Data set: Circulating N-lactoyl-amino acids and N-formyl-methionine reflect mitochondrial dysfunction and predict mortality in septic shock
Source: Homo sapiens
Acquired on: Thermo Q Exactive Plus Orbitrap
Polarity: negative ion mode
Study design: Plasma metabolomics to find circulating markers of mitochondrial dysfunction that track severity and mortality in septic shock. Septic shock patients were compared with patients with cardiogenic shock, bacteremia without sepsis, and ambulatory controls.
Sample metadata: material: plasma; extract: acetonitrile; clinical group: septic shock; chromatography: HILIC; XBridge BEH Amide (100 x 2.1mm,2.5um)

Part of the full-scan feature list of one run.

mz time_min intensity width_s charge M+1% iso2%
258.075 4.58 9.8e5 6 1 9 33
367.136 4.58 8.9e5 5 1 14 -
920.885 4.58 8.8e5 5 - - -
279.089 4.58 3.9e5 9 - - -
304.085 4.58 3.6e5 7 - - -
395.100 4.58 2.3e5 4 - - -
342.120 4.58 1.3e5 7 - - -
409.183 4.58 1.3e5 5 - - -
349.059 4.58 1.3e5 5 - - -
285.094 4.58 1.2e5 6 - - -
176.075 4.58 9.6e4 5 - - -
344.102 4.58 7.9e4 5 - - -
184.062 4.58 7.9e4 8 - - -
230.047 4.58 7.4e4 8 - - -
222.098 4.60 1.1e6 7 - - -
145.014 4.60 9.5e5 6 - - -
213.113 4.60 6.9e5 13 1 11 -
82.030 4.60 6.6e5 9 - - -
104.027 4.60 6.3e5 7 - - -
336.058 4.60 3.9e5 6 - - -
365.120 4.60 3.0e5 9 - - -
927.862 4.60 2.7e5 5 - - -
106.066 4.60 2.6e5 7 - - -
88.004 4.60 2.6e5 7 - - -
282.005 4.60 2.5e5 9 - - -
374.113 4.60 2.4e5 6 - - -
289.068 4.60 2.4e5 5 - - -
150.056 4.60 2.0e5 7 - - -
134.895 4.60 1.9e5 11 - - -
310.108 4.60 1.6e5 5 - - -
324.057 4.60 1.4e5 6 - - -
985.911 4.60 1.3e5 6 - - -
262.019 4.60 1.2e5 9 - - -
527.286 4.60 1.0e5 5 - - -
303.088 4.60 1.0e5 5 - - -
432.163 4.60 8.7e4 7 - - -
101.061 4.62 1.0e6 116 - - -
370.162 4.62 8.9e5 7 1 17 -
211.001 4.62 6.6e5 4 - - -
311.062 4.62 5.8e5 7 1 10 -
179.108 4.62 4.0e5 6 - - -
100.041 4.62 2.3e5 9 - - -
259.013 4.62 1.9e5 6 - - -
310.065 4.62 1.6e5 6 - - -
333.051 4.62 1.3e5 6 - - -
307.084 4.62 1.2e5 7 - - -
505.162 4.62 1.2e5 5 - - -
385.071 4.62 1.2e5 7 - - -
343.034 4.62 1.2e5 9 - - -
302.661 4.62 1.1e5 5 - - -
193.023 4.62 9.0e4 6 - - -
238.072 4.62 8.7e4 8 - - -
382.098 4.62 7.6e4 6 - - -
947.894 4.62 7.1e4 6 - - -
382.154 4.62 6.4e4 9 - - -
157.051 4.64 5.7e5 6 - - -
359.056 4.64 4.9e5 7 1 17 -
157.025 4.64 2.7e5 5 - - -
132.997 4.64 2.5e5 9 - - -
179.024 4.64 1.9e5 6 - - -
215.104 4.64 1.8e5 6 - - -
339.110 4.64 1.7e5 6 - - -
323.079 4.64 1.2e5 5 - - -
127.051 4.64 1.2e5 5 - - -
96.970 4.64 1.1e5 27 - - -
180.060 4.64 1.1e5 8 - - -
381.038 4.64 7.2e4 5 - - -
196.058 4.66 1.6e6 13 2 19 -
266.580 4.66 1.2e6 11 2 24 -
197.082 4.66 8.4e5 5 1 11 36
892.926 4.66 5.3e5 6 1 27 -
543.282 4.66 4.6e5 6 1 29 -
202.109 4.66 4.2e5 6 - - -
483.151 4.66 3.6e5 9 1 23 -
244.585 4.66 3.3e5 11 2 30 -
339.056 4.66 2.8e5 7 - - -
99.007 4.66 2.6e5 13 - - -
250.076 4.66 2.3e5 14 - - -
202.072 4.66 1.6e5 11 - - -
331.071 4.66 1.4e5 8 - - -
324.093 4.66 1.4e5 11 - - -
372.097 4.66 1.3e5 9 - - -
556.149 4.66 1.2e5 11 - - -
153.092 4.66 1.2e5 6 - - -
178.072 4.66 1.1e5 5 - - -
181.010 4.66 1.0e5 11 - - -
159.078 4.66 1.0e5 6 - - -
918.942 4.66 9.3e4 5 - - -
338.061 4.66 9.0e4 6 - - -
354.119 4.66 8.6e4 7 - - -
346.115 4.66 8.4e4 8 - - -
109.041 4.66 7.7e4 32 - - -
332.080 4.66 7.2e4 6 - - -
100.986 4.66 7.2e4 5 - - -
326.125 4.66 6.3e4 5 - - -
175.061 4.68 4.6e5 11 - - -
526.196 4.68 2.4e5 7 1 30 -
367.106 4.68 1.4e5 6 - - -
210.077 4.68 1.0e5 6 - - -
132.030 4.68 8.9e4 12 - - -
